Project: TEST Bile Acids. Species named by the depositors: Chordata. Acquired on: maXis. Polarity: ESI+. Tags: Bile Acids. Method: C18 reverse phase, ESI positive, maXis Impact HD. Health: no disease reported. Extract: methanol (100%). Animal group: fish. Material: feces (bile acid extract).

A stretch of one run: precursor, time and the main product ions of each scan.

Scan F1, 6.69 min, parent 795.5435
#m/z (Th)	RA
177.1158	4
179.1132	2
184.0744	12
539.9986	2
613.5129	2
711.9296	3
713.9218	2
729.9240	4
795.5436	100

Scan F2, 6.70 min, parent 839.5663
#m/z (Th)	RA
184.0705	31
602.0281	4
777.6036	4
839.5694	100

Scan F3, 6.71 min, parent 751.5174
#m/z (Th)	RA
133.0824	1
163.0209	1
179.1147	1
184.0732	3
207.0456	1
310.8622	1
522.9663	1
540.0220	1
547.3389	1
602.0231	1
619.4357	1
751.5190	100

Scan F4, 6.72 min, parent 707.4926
#m/z (Th)	RA
133.0846	1
177.1177	1
184.0725	4
185.0761	1
643.9998	1
645.0207	1
707.4927	100

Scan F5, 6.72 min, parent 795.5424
#m/z (Th)	RA
184.0749	17
367.1328	2
486.7000	2
711.9335	4
729.9280	5
795.5414	100

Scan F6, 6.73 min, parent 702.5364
#m/z (Th)	RA
131.0684	9
133.0864	100
134.0933	7
136.1040	6
146.1038	6
175.0970	15
177.1121	88
184.0734	92
219.1220	9
221.1400	27
239.1541	8
265.1591	6
283.1752	6
309.1906	6
310.1987	5
353.2127	9
356.9535	6
361.1308	6
371.2238	14
503.3058	32
504.3133	13
644.0029	25

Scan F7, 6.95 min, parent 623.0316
#m/z (Th)	RA
125.9909	5
287.9460	4
289.9441	7
329.9578	5
331.9535	12
333.9482	5
351.9598	10
353.9560	4
373.9640	4
393.9702	24
413.9771	12
415.9731	14
455.9879	21
457.9821	7
475.9932	23
477.9890	39
478.9855	5
540.0060	100
541.0103	13
558.0161	33
559.0196	5
623.0328	98

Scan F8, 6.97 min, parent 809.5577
#m/z (Th)	RA
184.0737	100
185.0842	3
227.1087	2
363.2459	2
625.5281	2
751.5182	3
809.5607	53

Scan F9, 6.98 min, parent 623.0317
#m/z (Th)	RA
287.9474	4
289.9449	5
290.9261	4
291.9381	5
331.9545	11
351.9602	7
352.9449	4
353.9544	5
373.9618	4
393.9701	22
413.9770	14
415.9714	14
455.9864	19
457.9830	6
475.9948	21
477.9886	40
478.9862	4
540.0046	100
541.0084	12
558.0145	33
559.0209	4
623.0314	98

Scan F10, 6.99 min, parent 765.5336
#m/z (Th)	RA
177.0117	3
184.0735	25
185.0738	4
326.8986	2
765.5367	100

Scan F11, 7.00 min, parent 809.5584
#m/z (Th)	RA
125.0015	3
143.0121	4
146.9747	2
153.0488	2
184.0734	100
207.9952	2
485.6993	3
625.5410	3
626.5883	3
750.5695	3
809.5578	64

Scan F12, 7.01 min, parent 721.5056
#m/z (Th)	RA
184.0735	8
229.9725	1
526.2866	1
581.9753	1
721.5067	100

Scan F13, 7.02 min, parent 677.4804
#m/z (Th)	RA
184.0738	3
226.9556	1
677.4802	100

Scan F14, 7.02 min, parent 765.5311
#m/z (Th)	RA
133.0892	3
184.0764	28
185.0871	3
186.0739	3
501.8316	2
765.5358	100

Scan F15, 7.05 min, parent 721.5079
#m/z (Th)	RA
133.0834	3
184.0727	16
197.0897	3
227.0938	3
334.9856	3
599.1508	3
721.5031	100

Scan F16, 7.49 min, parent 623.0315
#m/z (Th)	RA
269.9354	6
287.9461	5
289.9423	7
291.9398	5
331.9530	12
351.9624	8
353.9546	6
391.9782	4
393.9698	22
395.9695	4
413.9781	15
415.9744	13
455.9869	20
457.9858	6
475.9943	23
477.9903	36
478.9861	5
540.0056	100
541.0103	12
558.0167	30
559.0202	5
623.0323	91

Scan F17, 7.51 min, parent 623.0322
#m/z (Th)	RA
125.9918	5
287.9480	4
289.9426	7
290.9275	4
329.9578	5
331.9535	9
333.9479	4
351.9588	9
373.9671	5
393.9708	23
413.9767	14
415.9725	17
455.9876	21
457.9820	8
475.9929	22
477.9892	37
478.9854	5
540.0063	97
541.0090	13
558.0156	33
559.0221	5
623.0316	100

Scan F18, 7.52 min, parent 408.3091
#m/z (Th)	RA
108.0461	8
122.0565	10
125.0059	6
136.0691	12
150.0870	10
164.1062	14
178.1205	28
184.0735	63
185.0714	7
186.0831	5
192.1372	13
193.1371	7
206.1193	6
206.1519	18
207.1662	6
221.1724	12
248.1619	8
250.1768	100
251.1867	6
264.2715	13
266.1711	28
267.1779	7

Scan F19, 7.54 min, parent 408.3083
#m/z (Th)	RA
95.0322	4
108.0438	7
136.0708	7
137.0815	9
150.0904	13
155.0253	6
164.1081	19
168.1032	9
169.9986	4
178.1212	19
179.1244	4
184.0735	59
192.1398	4
206.1524	18
207.1274	4
221.1785	11
250.1784	100
251.1783	12
264.2672	25
265.2649	9
266.1725	17

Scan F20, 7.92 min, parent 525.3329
#m/z (Th)	RA
172.9129	4
184.0719	9
311.3046	6
522.5921	9
525.3348	100

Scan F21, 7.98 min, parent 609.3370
#m/z (Th)	RA
213.1518	3
237.1811	3
283.2600	7
396.4124	3
607.4109	3
609.3416	100

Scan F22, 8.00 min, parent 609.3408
#m/z (Th)	RA
101.0652	5
162.0570	5
176.0840	5
269.0349	4
283.1716	4
283.2600	6
607.3031	4
607.3998	4
609.3367	100

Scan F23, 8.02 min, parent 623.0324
#m/z (Th)	RA
287.9496	5
289.9456	9
290.9281	5
291.9380	5
311.9459	5
331.9532	14
333.9491	4
351.9628	8
353.9560	5
393.9704	22
395.9663	5
413.9770	18
415.9721	13
455.9875	19
457.9833	6
475.9933	23
477.9891	38
478.9888	5
540.0066	100
541.0085	10
558.0166	35
623.0322	98

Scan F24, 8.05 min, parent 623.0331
#m/z (Th)	RA
125.9924	4
287.9460	4
289.9431	9
309.9499	4
331.9517	10
333.9493	4
351.9589	8
353.9582	5
373.9659	5
393.9708	21
395.9693	5
413.9768	12
415.9727	13
455.9891	20
457.9824	7
475.9924	22
477.9903	39
478.9904	6
540.0065	100
541.0067	12
558.0164	31
623.0320	96

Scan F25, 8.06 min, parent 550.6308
#m/z (Th)	RA
124.9949	5
125.9998	5
177.1115	10
275.1149	5
289.0797	6
298.3472	10
389.0879	6
437.2253	5
493.9902	7
548.0521	6
550.6286	100

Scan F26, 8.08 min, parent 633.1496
#m/z (Th)	RA
223.0644	17
225.0656	10
227.0360	6
285.0097	16
286.0111	8
287.0080	16
299.0687	7
300.0647	9
301.0608	13
305.0239	9
306.0150	8
355.0721	10
356.0697	6
357.0642	26
359.0705	7
361.0361	14
371.0980	5
373.1027	7
375.0805	7
447.2928	5
631.4793	5
633.1466	100

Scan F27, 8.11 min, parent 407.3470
#m/z (Th)	RA
104.1095	3
184.0740	100
185.0749	11
193.0983	2
205.1988	2
251.2464	2
264.2685	36
265.2751	11
266.2824	3
281.3056	2
361.2710	2

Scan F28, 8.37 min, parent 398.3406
#m/z (Th)	RA
124.9982	10
133.1039	5
184.0738	100
213.0611	5
250.2544	7
251.2572	6
264.2679	40
265.2707	8
296.2933	9

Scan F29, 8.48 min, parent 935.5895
#m/z (Th)	RA
246.9062	10
303.9909	10
305.9816	100
306.9826	15
612.6051	5
935.5862	19

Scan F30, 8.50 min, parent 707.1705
#m/z (Th)	RA
167.0532	8
184.0720	12
223.0709	5
224.0623	6
225.0615	7
285.0048	4
299.0620	17
300.0624	13
301.0617	10
355.0712	12
356.0706	12
357.0676	16
358.0694	11
359.0353	6
359.0530	7
360.0352	6
361.0219	10
371.1013	4
372.0999	5
429.0949	5
431.0939	5
707.1704	100

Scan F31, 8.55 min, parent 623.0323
#m/z (Th)	RA
269.9371	5
287.9480	4
289.9447	6
290.9288	4
331.9539	11
351.9595	9
353.9561	6
373.9639	5
393.9706	21
395.9668	4
413.9756	16
415.9723	11
455.9874	18
457.9806	5
475.9935	22
477.9889	39
478.9856	5
540.0063	100
541.0076	12
558.0151	33
559.0177	4
623.0320	94

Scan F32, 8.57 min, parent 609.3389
#m/z (Th)	RA
109.0645	5
133.1026	7
255.2387	5
283.2620	12
333.2178	6
606.4291	6
607.4476	5
609.3406	100

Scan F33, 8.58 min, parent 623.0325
#m/z (Th)	RA
269.9385	5
287.9467	4
289.9425	7
290.9258	4
311.9480	4
329.9591	4
331.9537	11
333.9496	4
351.9596	10
393.9707	20
395.9659	5
413.9779	14
415.9715	13
455.9868	22
457.9835	6
475.9930	25
477.9891	34
540.0067	93
541.0082	11
558.0170	31
559.0196	5
623.0317	100

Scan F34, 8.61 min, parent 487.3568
#m/z (Th)	RA
171.0915	1
183.0807	2
195.0614	1
249.1239	2
259.1142	3
260.1183	2
277.1224	100
278.1250	22
279.1318	2
319.1670	20
320.1812	4
487.3625	3

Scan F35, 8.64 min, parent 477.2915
#m/z (Th)	RA
123.1105	3
135.1215	3
137.1332	3
147.1182	13
177.0089	4
179.0066	4
211.0804	3
253.0420	100
254.0450	7
255.0782	4
271.0538	12
309.1046	59
310.1082	9
327.1135	4
365.1743	13
366.1733	11

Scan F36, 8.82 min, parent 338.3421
#m/z (Th)	RA
95.0841	66
97.1028	38
98.1021	52
105.0761	38
111.1158	64
114.0917	43
123.1182	44
125.0914	83
135.1171	59
139.1108	50
163.1492	57
170.1564	36
191.1791	80
211.1497	30
280.2807	32
296.3316	38
303.3095	34
321.3228	46
338.3446	100

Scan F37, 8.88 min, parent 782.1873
#m/z (Th)	RA
155.1122	7
170.1115	6
184.0737	38
185.0778	6
223.0656	14
225.0363	7
225.0578	7
226.0417	7
285.0087	11
287.0044	7
299.0620	11
300.0602	14
301.0618	15
356.0667	10
357.0715	16
359.0731	7
360.0312	19
361.0213	8
374.0900	9
430.1038	7
431.0847	8
782.1840	100

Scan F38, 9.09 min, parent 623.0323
#m/z (Th)	RA
287.9471	4
289.9430	6
329.9592	4
331.9548	12
351.9618	8
353.9557	5
393.9705	23
395.9680	5
413.9761	13
415.9720	13
455.9882	18
457.9861	6
475.9936	20
477.9897	37
478.9883	5
540.0063	100
541.0097	12
558.0166	31
623.0327	99

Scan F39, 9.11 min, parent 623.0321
#m/z (Th)	RA
287.9453	4
289.9431	8
291.9395	5
329.9578	5
331.9542	12
351.9581	9
353.9543	5
373.9649	5
393.9709	24
395.9682	4
413.9769	15
415.9727	12
455.9881	22
457.9821	6
475.9934	25
477.9901	36
478.9857	4
540.0069	100
541.0088	12
558.0163	37
559.0196	4
623.0317	99

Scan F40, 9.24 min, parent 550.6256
#m/z (Th)	RA
123.1122	5
133.9772	6
282.2862	8
296.2628	9
298.3549	6
299.3560	6
329.9712	5
335.3077	7
377.1896	5
494.0050	13
550.6296	100

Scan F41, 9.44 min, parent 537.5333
#m/z (Th)	RA
175.0208	4
232.8067	2
260.1263	2
281.2969	13
282.2790	100
283.2838	18
299.3033	12
307.1150	2
307.1490	2
309.1082	4
327.1134	2
355.0812	5
363.1702	3
365.1810	3
453.7998	3

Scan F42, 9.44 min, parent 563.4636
#m/z (Th)	RA
164.1169	10
191.1085	8
209.1173	100
210.1209	13
219.1784	10
237.1139	58
238.1157	7
247.1678	10
265.1805	31
281.2897	9
282.2789	73
293.1803	9
299.3047	15
309.3228	6
310.3104	41
327.3341	10
517.4854	8
518.4680	8
545.4532	11
560.4164	6
561.3956	10
563.4648	7

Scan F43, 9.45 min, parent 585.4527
#m/z (Th)	RA
207.0982	7
221.1160	5
245.9358	7
280.2642	7
280.2890	5
282.2782	17
308.2897	4
310.3091	8
319.1108	4
413.9800	6
476.0035	7
529.3867	7
558.0167	24
583.4825	7
585.4510	100

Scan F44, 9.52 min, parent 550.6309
#m/z (Th)	RA
137.1284	5
155.1026	5
176.9808	7
177.0853	8
197.0783	5
201.1147	7
476.0026	5
494.0162	7
548.0389	6
550.6298	100

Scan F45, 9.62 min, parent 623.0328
#m/z (Th)	RA
287.9471	4
289.9427	7
290.9285	4
311.9470	4
329.9590	4
331.9524	11
351.9598	7
353.9543	5
393.9704	22
395.9659	6
413.9745	14
415.9725	12
455.9885	15
457.9854	5
475.9940	22
477.9878	39
478.9895	4
540.0053	100
541.0096	12
558.0176	34
559.0244	4
623.0325	90

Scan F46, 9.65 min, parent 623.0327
#m/z (Th)	RA
269.9370	5
289.9424	8
290.9269	5
331.9536	11
333.9493	4
351.9601	8
353.9572	5
373.9644	5
393.9705	19
395.9670	5
413.9753	12
415.9729	13
416.9604	4
455.9873	20
457.9840	7
475.9931	22
477.9893	36
478.9917	6
540.0057	100
541.0096	11
558.0152	33
623.0323	95

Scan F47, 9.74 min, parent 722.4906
#m/z (Th)	RA
383.1402	2
439.2022	17
440.2074	4
495.2655	84
496.2703	27
497.2723	5
551.3285	100
552.3311	33
553.3339	8
607.3907	79
608.3943	35
609.3970	6
663.4537	43
664.4565	19
665.4585	5
685.4348	30
686.4332	1

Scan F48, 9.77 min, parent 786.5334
#m/z (Th)	RA
123.0959	2
124.0868	100
125.0840	14
126.0659	2
126.0863	1
184.0724	4
439.2051	6
440.1986	2
495.2652	33
496.2707	17
497.2727	3
551.3276	44
552.3331	17
553.3315	3
607.3903	36
608.3923	17
609.3922	3
610.4035	1
663.4510	16
664.4555	12
665.4548	2

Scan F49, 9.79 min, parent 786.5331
#m/z (Th)	RA
123.0911	6
124.0414	3
124.0879	100
125.0839	33
126.0708	4
184.0754	11
185.0812	2
383.1306	2
439.1995	6
495.2644	41
496.2685	15
497.2715	3
551.3268	42
552.3344	13
553.3283	3
560.5183	4
607.3885	37
608.3935	14
609.3954	5
663.4553	18
664.4549	12
665.4525	3

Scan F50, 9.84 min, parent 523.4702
#m/z (Th)	RA
150.9568	4
284.2759	4
441.7928	4
521.3676	3
521.4490	4
523.4687	100

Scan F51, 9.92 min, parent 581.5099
#m/z (Th)	RA
152.9876	5
167.0602	5
268.3026	5
296.2621	7
307.1700	6
310.3067	6
323.2632	5
390.0829	5
579.4820	6
581.5118	100

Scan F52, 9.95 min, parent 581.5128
#m/z (Th)	RA
137.1304	6
282.2884	6
310.3141	4
311.3192	4
473.3619	4
578.6699	4
579.3302	6
579.4784	4
581.5120	100

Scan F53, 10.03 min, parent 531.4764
#m/z (Th)	RA
107.0503	100
108.0539	6
117.0762	3
147.0817	6
149.0596	58
149.0968	3
150.0603	7
151.0977	5
163.1126	34
164.1136	5
167.0722	3
184.1289	3
189.0950	3
203.1100	4
205.1219	13
207.1009	5
219.1760	12
220.1793	4
246.9636	3
262.8321	3
515.4351	6
516.4474	4

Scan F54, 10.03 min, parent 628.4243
#m/z (Th)	RA
249.0803	12
251.0627	11
277.0721	15
281.1118	13
291.0956	11
299.0646	12
311.0753	31
320.0927	22
333.1046	12
528.3155	11
529.3192	18
530.3281	57
559.3414	12
571.3602	25
572.3751	100
573.3779	27
574.3716	40
585.3795	25
587.3915	22
588.4068	22
589.3907	25
605.4037	14

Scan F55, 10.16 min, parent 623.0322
#m/z (Th)	RA
269.9367	5
289.9443	7
331.9531	11
351.9594	7
353.9563	5
373.9637	7
393.9691	19
395.9668	4
413.9748	13
415.9705	13
455.9861	18
457.9822	5
475.9938	20
477.9884	37
478.9887	4
540.0048	99
541.0097	13
558.0177	37
623.0318	100

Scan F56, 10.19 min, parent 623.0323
#m/z (Th)	RA
289.9433	7
290.9308	5
291.9395	5
329.9614	4
331.9543	12
351.9659	5
353.9554	5
373.9682	4
393.9697	20
395.9653	4
413.9758	15
415.9710	15
455.9870	19
457.9846	7
475.9941	22
477.9895	41
478.9861	6
540.0067	96
541.0075	12
558.0173	34
559.0162	5
623.0317	100

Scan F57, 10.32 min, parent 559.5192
#m/z (Th)	RA
109.0400	5
559.5184	100

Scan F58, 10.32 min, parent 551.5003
#m/z (Th)	RA
287.1475	6
488.4444	5
551.5005	100

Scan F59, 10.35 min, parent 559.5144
#m/z (Th)	RA
203.9973	4
225.0749	7
280.2592	6
285.8026	4
391.1965	5
479.3229	4
557.4813	5
557.5200	5
559.5162	100

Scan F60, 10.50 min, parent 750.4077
#m/z (Th)	RA
248.9460	2
283.2582	2
333.2714	2
399.1777	2
655.3428	3
693.3464	5
709.3808	100
710.3840	41
710.5606	2
711.3752	45
712.3824	17
713.3751	2
750.4053	3

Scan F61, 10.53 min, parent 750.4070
#m/z (Th)	RA
653.3098	1
693.3450	3
695.3493	1
709.3804	100
710.3831	44
711.3784	52
712.3809	13
713.3843	2
750.4122	3

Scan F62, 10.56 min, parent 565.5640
#m/z (Th)	RA
281.2943	17
282.2788	95
283.2809	17
284.2883	4
299.3026	20
300.3049	3
309.3223	14
310.3106	100
311.3148	30
312.3160	3
327.3365	20
328.3357	6
351.1376	2
428.1899	2
563.3679	3

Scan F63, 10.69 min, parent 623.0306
#m/z (Th)	RA
245.9335	7
288.9327	5
289.9422	8
290.9315	6
291.9416	5
292.9227	6
331.9487	14
351.9604	10
373.9666	6
393.9698	21
395.9631	5
413.9766	15
415.9713	17
455.9894	16
457.9883	10
475.9894	30
477.9918	48
540.0045	86
541.0052	9
558.0198	32
621.4124	8
623.0325	100
